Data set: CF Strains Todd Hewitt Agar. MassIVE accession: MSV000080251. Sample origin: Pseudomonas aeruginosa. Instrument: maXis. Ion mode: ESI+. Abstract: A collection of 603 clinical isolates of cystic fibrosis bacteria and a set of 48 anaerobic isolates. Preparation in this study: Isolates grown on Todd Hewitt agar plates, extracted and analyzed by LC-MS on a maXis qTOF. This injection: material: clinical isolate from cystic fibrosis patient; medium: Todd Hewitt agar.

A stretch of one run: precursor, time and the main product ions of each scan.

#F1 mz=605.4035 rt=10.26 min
161.099;101
217.116;110
219.130;131
233.122;143
244.139;101
245.129;117
251.126;146
251.131;121
276.154;213
297.201;261
308.143;103
322.164;493
363.265;150
421.255;128
422.255;159
434.289;101
435.296;149
493.272;182
493.393;173
551.318;113
603.420;284
605.401;999

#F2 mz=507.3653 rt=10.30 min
90.968;48
107.887;65
120.063;68
149.065;58
184.887;84
278.217;64
281.106;92
285.133;52
323.274;51
345.389;49
393.161;95
393.216;104
393.765;50
394.219;53
395.242;342
396.243;77
397.243;50
414.787;53
444.370;47
477.184;53
505.341;131
507.366;999

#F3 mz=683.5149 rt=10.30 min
216.141;104
244.130;79
245.132;107
251.092;140
262.146;154
280.153;136
288.124;147
290.139;176
306.133;126
308.149;999
309.151;104
324.140;91
326.156;123
364.207;77
380.202;73
382.226;132
516.333;118
519.364;150
520.364;100
574.338;114
626.441;118
628.455;281

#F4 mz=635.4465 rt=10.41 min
195.171;32
242.282;39
363.175;57
365.185;32
391.179;56
409.181;93
410.183;46
411.203;54
419.242;36
477.311;32
493.452;32
503.289;31
505.315;55
521.309;246
522.301;77
523.323;150
524.315;47
530.459;33
632.496;58
633.431;629
633.629;35
635.448;999

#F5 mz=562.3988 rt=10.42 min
143.084;98
218.976;109
251.047;122
276.121;137
287.200;104
299.303;230
300.958;95
304.306;98
307.108;470
308.115;140
310.308;169
341.774;127
363.173;999
364.173;181
381.245;114
419.229;423
457.270;99
475.295;223
559.373;284
559.518;214
560.380;143
560.576;96

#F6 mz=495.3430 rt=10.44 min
61.060;146
137.068;112
175.030;135
181.048;127
211.028;127
230.252;123
243.846;106
245.121;112
264.199;114
270.704;129
331.109;123
335.402;125
349.179;108
351.273;106
383.218;269
384.225;185
453.319;139
455.317;210
455.329;156
456.342;114
493.369;246
495.343;999

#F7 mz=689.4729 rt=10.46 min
228.087;138
264.159;135
306.140;146
306.205;123
308.149;183
322.210;111
498.347;123
514.299;121
574.336;123
576.316;127
576.355;124
626.440;268
627.443;350
628.446;115
629.453;129
632.443;213
685.427;199
686.448;999
686.521;183
687.147;140
687.458;555
689.468;623

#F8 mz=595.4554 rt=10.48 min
133.081;118
190.126;110
218.115;122
220.102;110
238.175;122
262.108;249
264.123;127
265.128;113
280.115;101
282.134;115
309.323;137
310.307;167
312.250;108
313.198;288
314.196;119
327.331;173
406.188;179
449.413;115
462.259;143
518.307;206
593.376;298
595.456;999

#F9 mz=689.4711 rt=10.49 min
67.043;108
142.864;120
190.095;120
224.110;118
254.148;120
264.159;262
306.175;127
307.150;117
498.337;129
514.319;109
515.310;136
520.355;112
521.367;147
626.441;311
627.448;133
628.452;190
632.448;173
685.430;126
686.455;999
686.564;140
687.451;747
689.472;333

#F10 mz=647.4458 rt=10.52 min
80.948;109
157.117;101
181.126;107
215.120;112
237.149;177
259.170;109
279.894;115
322.160;115
330.983;102
335.224;101
415.346;115
423.198;128
456.746;112
534.336;190
537.294;115
537.338;125
538.341;125
591.441;109
610.306;201
644.435;163
645.481;181
647.453;999

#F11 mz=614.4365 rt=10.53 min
123.118;71
205.198;60
233.193;65
233.215;59
244.934;65
264.189;60
284.273;63
309.204;61
320.267;70
358.862;59
390.192;98
441.282;64
445.271;60
466.011;76
502.314;475
503.316;61
504.312;71
574.390;59
585.251;62
611.894;95
612.389;147
614.435;999

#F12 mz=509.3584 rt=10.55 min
156.091;64
226.046;57
242.950;58
256.268;87
257.282;53
258.182;63
283.262;58
287.167;51
318.793;56
322.195;63
397.233;267
398.232;85
424.364;83
449.438;52
467.327;75
467.377;52
469.324;51
475.383;54
505.175;52
507.325;105
507.469;57
509.357;999

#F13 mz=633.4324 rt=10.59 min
107.081;178
120.076;138
125.022;141
133.086;130
190.117;138
193.155;206
230.992;171
276.075;135
328.214;163
337.097;173
341.197;130
347.191;133
363.206;138
370.953;141
409.179;198
465.295;201
465.359;151
506.982;138
521.300;439
553.839;133
631.572;138
633.429;999

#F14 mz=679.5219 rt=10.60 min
166.094;135
215.160;154
237.101;142
255.090;156
353.209;193
363.257;144
391.254;999
392.257;464
409.265;240
465.335;158
495.254;137
511.275;201
519.364;222
521.394;242
523.401;203
568.399;213
621.407;189
663.452;158
676.472;140
677.404;484
677.515;140
679.525;197

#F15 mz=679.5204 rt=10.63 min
279.133;335
287.166;217
291.228;338
349.924;208
363.258;324
391.256;695
392.259;250
465.332;329
466.327;259
495.269;245
509.280;436
519.362;298
521.391;357
595.463;326
596.469;231
607.394;208
621.408;439
622.406;248
663.459;363
674.323;228
676.506;225
677.408;999

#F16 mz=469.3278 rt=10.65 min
91.052;112
102.090;124
109.912;116
162.048;104
171.130;122
172.115;108
175.056;102
177.974;118
193.133;102
197.221;138
198.054;128
305.166;106
329.169;589
333.217;116
336.283;240
365.239;104
395.276;120
425.291;146
467.299;112
467.445;122
467.549;191
469.323;999

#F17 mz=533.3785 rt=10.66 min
62.016;150
138.088;139
191.174;158
221.188;145
229.148;147
266.170;264
281.162;156
282.278;847
299.304;222
309.130;210
310.303;208
329.180;158
378.300;175
379.302;183
421.253;310
422.254;152
467.200;143
531.314;243
531.378;270
531.422;181
531.479;160
533.381;999

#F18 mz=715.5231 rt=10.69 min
104.111;153
140.076;140
143.101;138
175.133;179
178.131;188
219.056;149
227.177;138
260.165;147
269.104;140
311.127;136
311.239;145
320.183;186
339.144;246
384.276;138
395.194;248
471.361;160
493.329;138
515.384;138
576.494;177
661.468;147
712.478;140
715.514;999

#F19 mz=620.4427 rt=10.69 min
180.132;435
181.951;428
183.020;585
242.901;450
280.106;421
286.255;492
314.268;428
324.249;456
401.184;485
403.221;450
437.212;435
497.284;478
507.297;578
559.535;663
560.418;663
561.180;435
561.418;500
617.536;506
617.897;870
618.462;492
618.501;450
620.442;999

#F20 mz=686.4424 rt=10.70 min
87.043;419
132.099;372
185.130;224
200.115;227
266.174;255
273.184;211
296.191;362
380.742;227
472.293;221
519.365;217
525.841;208
579.485;214
603.456;214
617.545;211
623.413;217
624.481;306
625.468;214
683.440;753
683.567;315
684.448;829
684.513;280
686.446;999

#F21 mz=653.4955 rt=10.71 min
118.086;90
132.104;93
157.082;102
183.095;115
231.095;81
249.074;97
261.177;96
281.215;88
316.189;96
322.313;106
341.278;90
349.171;93
366.228;97
371.234;210
409.240;99
490.287;82
549.398;84
569.992;122
603.517;91
611.369;122
650.484;131
653.494;999

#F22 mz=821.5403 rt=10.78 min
203.127;97
233.947;97
265.099;140
283.121;167
284.125;89
324.154;123
325.126;123
406.176;120
407.176;87
420.238;100
615.448;92
701.469;113
706.468;94
754.539;93
761.545;127
762.510;93
764.548;83
817.560;310
818.565;100
819.516;378
819.641;160
821.542;999

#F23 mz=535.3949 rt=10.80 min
158.966;88
162.049;88
165.094;88
190.224;90
192.115;90
208.891;113
216.931;112
281.302;187
282.278;999
283.278;214
299.306;658
300.309;90
371.162;161
378.304;125
387.201;101
417.356;105
424.815;99
461.543;98
532.384;119
533.380;155
533.411;149
535.401;590

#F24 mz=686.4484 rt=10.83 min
87.046;254
89.056;157
117.090;178
186.128;170
190.899;152
206.161;191
227.078;154
261.183;188
264.199;157
280.869;167
287.184;157
293.705;178
296.186;149
312.208;162
316.207;188
336.214;146
574.381;146
588.054;167
683.429;419
683.567;146
684.569;170
686.451;999

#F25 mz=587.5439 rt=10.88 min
146.846;80
178.048;88
199.140;74
242.135;88
243.123;93
255.092;75
312.298;110
322.205;76
337.227;79
363.171;79
411.291;76
419.260;135
437.218;78
478.350;85
479.310;139
519.269;74
544.468;75
545.852;82
584.437;95
585.418;143
585.452;218
587.543;999

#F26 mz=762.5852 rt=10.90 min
82.956;105
117.087;101
133.090;101
151.076;105
336.223;122
336.255;101
380.203;149
423.251;112
470.339;110
518.333;103
532.408;121
549.016;101
624.447;107
635.451;135
648.514;107
650.453;154
759.009;114
759.502;229
759.550;301
760.419;136
760.522;257
762.585;999

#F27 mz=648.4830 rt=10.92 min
177.085;218
188.106;327
190.122;537
191.124;184
193.118;171
226.126;286
245.119;175
263.130;178
286.143;751
287.147;180
304.154;241
322.164;280
332.220;218
350.159;206
360.217;200
378.224;999
406.230;178
407.220;211
491.358;203
645.489;197
646.424;208
648.475;518

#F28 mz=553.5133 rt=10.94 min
133.116;15
144.022;12
158.859;13
159.002;14
161.059;13
235.245;13
263.256;69
264.257;33
304.212;12
312.243;22
312.746;13
313.251;999
314.252;213
315.249;46
385.259;14
485.466;13
546.743;12
550.751;170
551.478;27
551.560;23
551.751;109
553.515;293

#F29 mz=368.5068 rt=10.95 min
81.088;297
91.072;202
98.127;258
124.143;224
133.019;215
163.155;198
168.152;215
176.110;194
184.211;258
184.935;220
185.931;198
202.126;198
233.210;233
247.101;220
248.932;233
255.134;254
271.115;263
291.289;233
310.731;306
322.354;245
324.398;999
337.407;224

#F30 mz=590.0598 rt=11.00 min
157.106;104
175.129;89
199.129;121
215.145;93
218.914;116
233.063;100
233.167;93
247.206;92
247.823;98
331.159;98
352.223;114
405.406;89
461.353;126
563.365;90
586.481;157
587.447;118
587.493;170
587.547;999
588.396;144
588.466;155
588.545;620
590.062;422

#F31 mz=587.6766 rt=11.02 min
90.995;101
160.076;115
173.015;113
211.098;91
236.014;108
279.178;86
283.335;127
311.364;96
331.276;84
339.264;127
391.370;120
433.501;101
435.399;96
449.976;91
521.813;108
584.406;87
584.526;87
585.028;96
585.521;97
585.585;133
585.663;97
587.675;999

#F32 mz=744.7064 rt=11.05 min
87.065;256
97.123;242
161.139;239
190.815;245
229.121;239
251.148;415
295.141;373
358.300;266
377.382;311
381.303;232
423.857;239
600.731;287
636.545;356
637.557;283
666.682;232
687.636;318
688.668;999
689.666;280
716.694;242
742.687;294
743.168;242
744.715;422

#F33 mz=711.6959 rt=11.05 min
157.137;179
161.061;157
234.191;141
237.170;217
239.145;188
255.137;217
302.221;172
312.194;141
315.271;165
369.302;281
424.366;188
445.329;141
607.530;141
608.529;200
647.564;198
648.547;207
660.312;195
669.558;589
707.689;172
709.599;143
709.688;284
711.699;999

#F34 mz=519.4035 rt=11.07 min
131.162;114
162.049;76
180.111;80
184.891;83
253.828;104
269.708;93
275.115;83
279.110;90
317.135;119
373.101;88
411.247;102
424.930;76
432.264;104
471.280;111
477.347;184
516.357;197
516.460;83
517.305;95
517.357;106
517.412;137
517.459;315
519.400;999

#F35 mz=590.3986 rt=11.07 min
52.073;98
118.093;102
133.082;129
137.983;115
216.920;119
299.182;106
380.242;180
387.232;142
447.297;110
467.808;112
468.329;112
475.415;117
520.414;104
521.821;134
550.976;114
553.250;104
560.305;114
587.398;112
587.546;999
587.655;104
588.548;382
590.400;252

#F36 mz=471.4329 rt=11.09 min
86.115;152
117.082;171
147.152;148
176.107;115
245.207;102
257.161;118
269.141;145
269.200;85
284.867;102
301.209;129
329.160;81
337.234;102
345.278;127
353.184;102
357.193;113
375.407;104
386.336;115
389.387;104
429.367;217
468.927;145
469.487;189
471.431;999

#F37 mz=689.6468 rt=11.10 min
135.102;137
173.193;158
178.891;126
205.133;126
223.110;160
232.051;124
286.292;126
296.288;128
299.122;238
370.347;145
399.419;137
418.352;122
419.347;286
478.414;130
536.240;151
547.333;128
553.485;151
577.493;135
649.550;135
686.589;459
687.701;137
689.649;999

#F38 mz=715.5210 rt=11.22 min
196.067;118
200.116;124
214.080;105
267.077;105
331.298;133
336.193;126
380.754;138
455.190;217
455.965;118
491.279;106
497.284;490
577.527;113
589.425;106
603.401;315
647.450;174
649.465;393
650.455;254
651.454;126
660.354;123
661.354;241
680.464;110
715.524;999

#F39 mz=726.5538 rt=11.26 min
207.134;136
208.132;170
226.950;158
250.143;999
251.143;136
254.146;218
293.170;613
294.133;437
308.142;112
382.220;194
424.269;192
442.278;116
480.329;124
558.369;116
605.381;158
618.403;134
666.530;271
667.532;210
685.434;328
686.439;142
687.426;131
723.472;133

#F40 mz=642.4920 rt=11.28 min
116.071;130
121.097;144
132.097;125
151.038;154
167.066;162
175.038;136
193.048;504
206.130;144
211.059;999
213.073;465
226.952;201
271.081;142
287.029;144
391.284;277
437.187;121
442.532;127
535.322;201
587.421;205
587.567;125
588.430;142
640.407;214
640.948;136

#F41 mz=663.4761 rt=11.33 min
55.034;128
87.080;108
108.021;126
127.076;122
226.961;205
244.163;133
249.183;137
298.231;117
308.146;126
333.715;126
418.109;115
510.565;172
512.596;119
541.436;169
544.461;110
549.337;149
550.342;190
600.454;115
603.460;167
660.523;115
661.464;999
663.478;747

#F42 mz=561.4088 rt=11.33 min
66.930;113
129.922;107
148.003;87
176.067;148
184.885;87
217.156;98
310.342;89
327.343;95
337.158;189
349.223;107
357.147;105
386.312;93
403.236;92
415.232;105
449.288;226
514.349;87
515.317;221
516.325;118
536.360;89
559.384;350
559.517;387
561.410;999

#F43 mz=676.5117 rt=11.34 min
67.060;144
115.077;193
120.075;179
176.067;174
221.114;170
275.154;158
299.250;149
319.144;163
352.246;149
403.272;146
407.243;167
409.266;165
480.376;153
554.385;172
607.387;190
617.502;160
632.406;177
637.429;151
674.492;265
674.550;153
674.614;163
676.504;999

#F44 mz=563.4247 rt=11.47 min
118.090;59
177.021;74
240.163;63
270.982;61
282.276;100
283.278;72
284.293;70
289.106;66
311.357;67
339.179;118
446.706;59
451.301;337
452.300;151
453.314;67
476.709;64
516.319;75
523.959;130
560.515;66
561.316;295
561.398;185
561.491;71
563.424;999

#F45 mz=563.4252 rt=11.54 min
107.963;207
118.084;204
244.856;179
282.276;295
310.311;446
325.317;210
329.121;176
337.162;346
338.162;170
346.319;170
447.693;176
449.280;923
454.436;239
457.271;226
515.317;185
516.365;170
521.370;223
560.383;195
560.515;305
561.319;895
561.403;999
563.426;641

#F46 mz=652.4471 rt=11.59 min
53.965;165
80.080;169
175.033;162
190.121;185
192.132;216
207.066;218
262.107;376
264.124;999
265.126;390
280.117;260
282.137;162
408.310;209
425.389;169
465.733;158
495.260;297
496.272;318
544.360;301
551.326;517
607.389;382
608.390;246
649.435;336
649.497;318

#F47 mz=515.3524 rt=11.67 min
161.130;134
183.099;97
209.108;114
235.164;97
257.271;92
283.258;130
311.294;101
311.694;154
328.944;138
346.182;112
397.662;101
410.916;94
430.399;105
432.352;138
456.654;108
459.484;134
469.199;110
499.226;103
512.410;138
512.504;149
513.409;193
515.350;999

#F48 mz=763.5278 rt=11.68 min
145.084;85
161.093;79
200.123;70
203.067;82
271.155;75
288.123;90
306.133;73
308.145;86
345.184;79
502.318;76
539.369;74
568.358;87
604.449;71
624.383;75
650.468;136
651.397;79
651.451;124
662.185;77
679.432;97
760.565;104
761.520;348
763.526;999

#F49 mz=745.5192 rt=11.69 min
157.113;155
264.164;275
282.125;125
307.183;148
309.131;129
323.144;129
410.263;157
467.324;122
632.381;122
633.403;120
634.444;120
688.542;148
701.421;449
702.417;237
702.521;120
725.406;125
742.574;132
742.711;169
743.031;143
743.516;155
743.548;313
745.519;999

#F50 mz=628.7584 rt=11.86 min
94.068;42
117.090;67
157.102;46
186.124;48
200.932;37
248.930;38
458.286;47
474.308;74
484.692;56
497.330;37
529.327;47
530.380;235
554.378;41
586.438;999
586.648;44
587.445;219
587.504;46
589.214;40
590.439;44
626.394;43
626.504;53
628.757;132

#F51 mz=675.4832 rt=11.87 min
88.111;171
117.071;104
121.060;97
164.113;105
181.089;96
203.077;107
242.112;109
322.235;91
385.174;94
388.172;97
452.233;99
468.983;91
474.311;109
499.282;91
509.232;92
530.366;104
563.347;244
586.547;92
631.406;193
635.391;102
673.536;119
675.482;999

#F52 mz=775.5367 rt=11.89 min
138.137;187
205.124;145
221.080;263
226.959;160
229.006;200
247.192;152
248.059;147
265.067;223
273.962;171
283.081;174
302.205;171
323.278;150
446.111;158
511.446;155
541.298;147
550.318;150
693.479;158
771.473;184
771.573;163
773.397;168
773.567;284
775.534;999

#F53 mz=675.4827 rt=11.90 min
119.087;133
158.960;146
238.180;185
276.248;127
352.221;133
407.167;135
431.735;135
433.210;127
450.265;127
451.231;314
531.375;129
559.393;125
563.355;221
563.408;204
564.366;148
586.430;125
592.484;139
618.467;127
672.565;129
673.516;194
673.605;164
675.485;999

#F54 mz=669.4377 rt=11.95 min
87.047;104
133.086;73
137.143;79
144.076;86
227.114;70
262.171;82
270.986;80
283.263;76
311.334;75
328.344;75
335.224;71
465.180;79
474.304;119
510.574;71
530.373;137
546.960;84
554.391;77
587.447;73
636.517;84
651.342;89
652.789;86
669.439;999

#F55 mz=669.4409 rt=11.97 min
83.060;85
163.109;80
188.070;70
240.100;95
279.004;76
311.294;80
311.340;74
327.043;74
363.249;83
418.237;67
468.192;73
474.313;70
475.307;71
493.896;70
496.334;78
505.311;76
530.472;73
547.473;71
586.447;107
667.489;69
667.609;102
669.440;999

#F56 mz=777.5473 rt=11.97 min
125.085;89
130.162;90
258.164;108
265.070;128
322.868;96
335.262;90
336.227;96
391.257;327
409.266;176
521.403;142
591.339;99
620.467;93
635.376;92
647.460;125
648.472;122
663.411;131
717.536;118
774.571;180
774.651;107
775.536;999
775.614;160
777.549;820

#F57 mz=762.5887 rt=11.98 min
90.986;111
117.092;106
203.131;101
215.142;112
299.059;150
316.198;121
371.102;136
372.108;150
418.266;109
482.311;112
500.390;101
520.329;101
533.323;104
604.447;164
646.446;119
647.466;124
730.244;112
758.573;999
759.582;645
760.500;132
760.581;326
762.587;800

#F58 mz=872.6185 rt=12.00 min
185.118;192
203.127;118
215.143;151
249.937;120
288.195;120
290.135;126
405.187;151
436.231;120
465.209;118
519.374;140
533.321;134
589.578;124
644.449;200
698.449;132
698.496;120
748.467;128
771.152;118
812.605;194
813.681;134
818.670;126
870.591;157
872.624;999

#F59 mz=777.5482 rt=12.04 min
184.078;44
221.078;52
240.092;43
265.068;77
266.071;37
267.087;209
269.094;41
285.097;228
286.098;47
341.156;47
391.251;51
521.396;49
587.351;43
663.400;62
694.935;39
715.501;43
717.524;109
718.525;37
774.559;48
774.607;59
775.530;303
777.548;999

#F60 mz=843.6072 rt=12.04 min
200.123;63
249.146;60
259.164;60
305.143;104
368.191;62
386.954;59
438.798;63
478.310;69
504.327;62
525.154;60
537.098;68
547.421;66
602.450;59
762.594;93
772.574;56
780.584;62
783.593;83
805.964;57
839.590;67
841.573;72
841.651;63
843.605;999
